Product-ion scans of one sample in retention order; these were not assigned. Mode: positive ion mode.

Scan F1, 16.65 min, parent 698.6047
233.1458 8
291.2593 4
456.2241 4
561.2906 4
613.2960 6
678.4971 8
679.3850 6
679.6020 5
680.8654 10
681.4185 100
682.4218 47
684.4529 5
684.7817 18
685.1287 11

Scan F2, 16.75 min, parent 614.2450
281.2374 10
309.2863 26
327.1974 6
354.9652 10
356.0220 19
357.0189 19
358.0336 14
371.1968 6
415.2248 100
416.2184 11
577.4274 21
595.4001 19
597.2937 40
598.2971 15

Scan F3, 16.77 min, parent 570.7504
177.1150 7
221.0989 4
267.2115 4
281.2344 57
301.1137 9
327.1918 5
371.2065 100
372.2117 13
383.1938 7
552.3376 8
552.8411 4
553.3552 83
554.3367 21
555.3207 31

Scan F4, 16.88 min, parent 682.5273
233.1420 94
291.1293 95
360.4323 72
367.2208 76
389.0592 82
415.4436 61
425.2466 84
505.3342 62
617.3408 64
656.3535 100
670.5609 91
672.3146 56
674.4126 71
679.4776 70

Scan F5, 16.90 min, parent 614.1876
281.2406 21
286.9619 9
309.1810 21
355.0215 28
356.0128 24
357.0379 57
358.0392 17
415.1794 100
416.2630 10
577.3793 13
595.3878 13
596.2107 9
597.3243 68
598.2225 17

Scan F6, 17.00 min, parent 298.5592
133.0248 52
136.1454 15
199.1782 34
230.9273 16
242.9906 55
256.9937 31
261.3030 52
263.0070 100
278.8849 5
279.1444 7
279.9535 85
280.3425 30
281.1458 14

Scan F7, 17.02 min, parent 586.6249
281.2081 5
283.2416 5
371.2555 2
372.2494 2
473.2481 3
474.2962 65
475.3340 35
476.3206 7
530.2856 100
531.3293 30
532.4109 3
568.3485 5
569.3900 3

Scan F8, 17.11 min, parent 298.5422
175.1891 35
184.1866 60
193.0843 35
198.0218 41
204.2095 25
221.0529 23
239.1279 59
240.3031 22
243.2091 37
251.0846 22
263.1813 26
268.2236 28
279.0532 20
281.1411 100

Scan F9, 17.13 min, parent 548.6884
259.2495 35
260.2311 12
272.2787 23
276.2593 55
277.2618 26
294.2882 6
310.2652 6
314.3010 4
368.2799 19
369.3504 5
518.4189 11
519.4788 4
530.4648 100
531.4758 35

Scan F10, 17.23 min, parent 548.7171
259.2050 37
260.2032 8
272.2954 27
276.2471 60
277.2520 23
298.3494 14
310.2835 8
311.3365 5
368.3481 18
369.3311 5
503.3605 7
530.4587 100
531.4792 43
532.5299 9

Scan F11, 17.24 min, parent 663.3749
269.1916 2
283.2451 2
445.3709 2
489.3839 3
495.2812 31
496.2309 17
543.3958 8
544.4095 2
551.2599 90
552.2977 34
607.3076 100
608.3035 31
643.3743 3
644.4755 2

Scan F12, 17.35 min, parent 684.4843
268.9681 7
284.9379 3
324.9677 3
355.0507 25
356.0190 5
357.0806 3
358.9302 4
360.1934 3
360.9510 3
375.1020 3
429.0447 100
430.0240 26
431.0029 10
666.5773 8

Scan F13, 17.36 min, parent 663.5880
495.2709 22
496.2629 16
497.2851 3
543.3166 4
551.2699 72
551.9002 2
552.2755 32
553.2571 3
607.3015 100
608.3035 25

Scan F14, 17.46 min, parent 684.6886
268.9844 5
285.0013 3
324.9067 5
355.0161 18
356.0502 6
357.1209 3
358.9147 8
359.9547 3
374.4628 3
375.9695 2
429.0417 100
430.0432 27
431.0231 13
666.6099 4

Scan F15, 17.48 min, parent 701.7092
233.0837 100
356.0234 61
373.2218 85
407.2327 55
429.0241 79
445.0151 77
502.6678 64
524.2803 58
588.3593 73
672.2933 70
683.3239 55
684.3929 78
689.0835 69
690.5529 89

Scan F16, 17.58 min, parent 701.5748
233.0851 75
234.1975 41
309.3259 38
362.2174 39
465.1138 38
475.2737 60
483.3123 38
503.2518 75
588.3186 80
679.3813 46
682.6355 51
683.4603 100
684.4234 68
685.4194 39

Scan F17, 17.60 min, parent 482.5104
177.1100 4
226.2472 2
283.1544 50
284.1691 7
463.2955 2
464.3892 7
465.3299 100
466.3584 24
467.1521 3

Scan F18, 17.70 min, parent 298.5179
101.0531 33
111.1089 29
156.1698 30
166.2094 45
187.1431 100
205.1469 34
223.1152 60
233.0530 33
238.8280 55
241.2555 66
252.7652 83
253.1534 31
263.1693 82
280.8443 93

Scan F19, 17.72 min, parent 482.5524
177.1464 3
283.1738 59
284.1598 6
327.2937 2
332.7845 4
353.2087 3
355.1130 3
440.6994 2
458.7183 3
459.7776 2
464.4703 7
465.2820 100
466.2866 25
467.3004 4

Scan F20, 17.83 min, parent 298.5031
187.0845 44
237.1468 76
252.7972 96
257.0159 50
261.1939 79
274.0553 62
275.7719 44
278.7722 54
279.2371 93
279.9743 91
280.3033 74
281.0980 100
281.7856 59
284.1163 43

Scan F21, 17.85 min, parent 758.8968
339.0999 17
429.1292 17
475.1996 9
501.3482 13
502.2957 12
503.4176 13
693.2623 10
709.4374 11
712.5873 19
739.2975 25
740.3434 100
741.3010 33
742.3684 10
745.3959 11

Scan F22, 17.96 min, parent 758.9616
283.1664 12
429.0251 12
502.2305 12
615.5284 11
661.4789 13
694.1107 10
712.1051 10
713.3378 12
722.5662 11
738.5396 14
739.3705 24
740.3459 100
741.3004 43
752.6782 10

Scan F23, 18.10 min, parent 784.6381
503.3108 46
504.3135 86
509.3128 47
563.2725 50
592.8972 50
597.4623 47
599.4112 100
702.4594 50
710.2726 57
723.4609 99
735.6613 45
739.6427 47
765.0816 77
765.5488 68

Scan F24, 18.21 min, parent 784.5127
502.3387 40
509.3659 62
575.4117 35
599.3834 35
706.2211 56
722.4698 100
723.3747 33
728.3059 41
730.7388 42
736.1293 48
736.2882 37
737.8170 44
763.4960 62
765.4441 36

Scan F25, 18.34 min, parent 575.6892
251.0575 14
455.2754 100
456.2430 34
457.4278 19
461.1880 31
495.3247 23
496.5806 16
529.7213 14
539.1404 17
555.5605 11
555.9073 13
557.2429 16
558.9309 20
559.2839 20

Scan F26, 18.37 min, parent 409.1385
190.0680 12
225.9115 8
283.1987 22
318.7178 9
340.2829 6
366.0455 11
367.1087 8
368.0643 100
369.0825 26
388.7610 6
388.9824 6
391.2747 18
392.1117 11
405.9056 7

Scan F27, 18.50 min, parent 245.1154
143.1083 17
157.0910 16
159.1639 17
171.0226 17
173.0143 100
185.1354 35
187.1201 18
188.9511 13
199.1597 25
201.1613 16
203.1458 13
215.1180 19
217.0387 20
227.0766 35

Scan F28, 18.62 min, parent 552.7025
361.8808 100
362.9041 16
491.4602 21
491.7427 12
492.0251 15
492.3799 22
493.1863 15
493.5699 16
494.2068 12
494.9515 13
495.9133 13
523.5391 13
535.3417 13
552.7056 39

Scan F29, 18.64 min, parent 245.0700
121.1211 21
157.0403 32
171.0260 33
173.0007 100
185.1204 30
189.0380 30
199.1477 32
201.0614 55
202.0227 23
203.1453 29
209.0380 37
215.1705 21
217.1066 54
227.0818 88

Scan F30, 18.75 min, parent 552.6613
359.8773 12
361.8894 100
362.9074 19
476.1757 10
491.2202 13
491.4724 10
492.1324 13
492.4885 17
492.6890 20
493.8105 13
496.1830 11
497.7794 12
523.0026 10
523.5417 12

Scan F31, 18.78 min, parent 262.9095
157.0775 20
159.0339 21
161.0591 29
173.0939 21
177.0590 22
189.0590 36
199.1229 44
203.1385 25
207.0788 35
217.1138 29
218.0170 19
227.1369 67
243.1026 31
245.1285 100

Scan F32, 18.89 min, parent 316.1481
194.1672 12
217.0165 14
247.9570 60
257.9866 32
265.9263 11
267.9456 17
269.0566 15
270.0936 18
271.9966 13
273.0007 12
288.0068 15
297.0398 13
298.0087 100
300.9908 19

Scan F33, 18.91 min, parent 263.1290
145.1269 18
161.1198 22
163.0756 21
173.0898 27
175.0883 28
177.0540 40
189.0931 44
199.1202 46
203.1223 20
207.0602 36
217.0314 39
227.1129 55
234.0569 20
245.1344 100

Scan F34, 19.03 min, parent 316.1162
247.0211 20
247.9449 79
256.0177 23
258.0383 43
259.9325 23
268.0023 27
270.0473 53
271.9819 24
272.9902 21
288.0388 28
296.2686 24
297.9684 100
298.9691 25
300.9153 35

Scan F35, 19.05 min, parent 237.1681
108.0560 17
118.0423 100
150.0168 24
176.9905 10
177.9194 20
180.9906 17
195.0298 64
200.0530 12
201.0842 18
213.8755 7
215.2093 7
217.2209 10
218.9901 10
220.1153 9

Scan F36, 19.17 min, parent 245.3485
157.1318 36
159.1584 35
171.1577 30
173.0396 29
175.1216 39
185.0772 55
187.0818 35
189.0685 25
199.1180 43
201.1245 39
203.0682 32
209.1118 25
217.1121 35
227.1193 100

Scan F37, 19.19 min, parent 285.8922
145.9897 25
172.1486 33
190.0617 28
200.0804 65
212.1427 76
218.0392 100
230.0387 32
243.2200 27
248.2093 27
251.1009 67
253.0224 29
263.7825 47
267.2384 26
268.0563 84

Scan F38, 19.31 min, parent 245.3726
143.1010 18
149.1655 15
157.0565 21
159.1570 31
171.0784 13
173.0660 12
185.0811 48
189.1143 26
199.0523 39
201.1161 23
203.0549 24
209.1326 13
217.1472 47
227.0990 100

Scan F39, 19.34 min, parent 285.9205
134.1156 40
160.1755 45
172.0697 49
188.2287 38
189.0085 46
200.1378 59
217.0863 38
218.1985 32
227.1161 41
230.0844 40
240.0532 35
250.1045 40
264.2110 34
268.1151 100

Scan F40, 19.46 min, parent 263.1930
133.1721 14
143.1101 15
159.1025 21
163.1042 12
171.1261 12
173.0795 12
177.1467 20
189.0800 25
199.1341 41
207.0463 17
209.0446 18
217.1422 19
227.0940 65
245.0778 100

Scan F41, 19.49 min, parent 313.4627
123.1648 30
167.2092 56
201.0529 33
217.1307 34
234.1470 38
239.0970 100
250.1782 35
256.9281 58
260.8030 45
293.1936 37
295.1053 73
296.0021 91
296.2135 34
303.6792 37

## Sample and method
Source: Fungi
MS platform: amaZon X
Preparation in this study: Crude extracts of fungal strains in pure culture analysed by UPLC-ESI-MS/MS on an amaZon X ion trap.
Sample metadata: material: crude extract of pure fungal culture; setting: root endosphere isolate; method: UPLC-ESI-MS/MS, amaZon X
Dataset: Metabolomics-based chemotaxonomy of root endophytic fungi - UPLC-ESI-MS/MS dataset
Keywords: Endophytes, Fungi
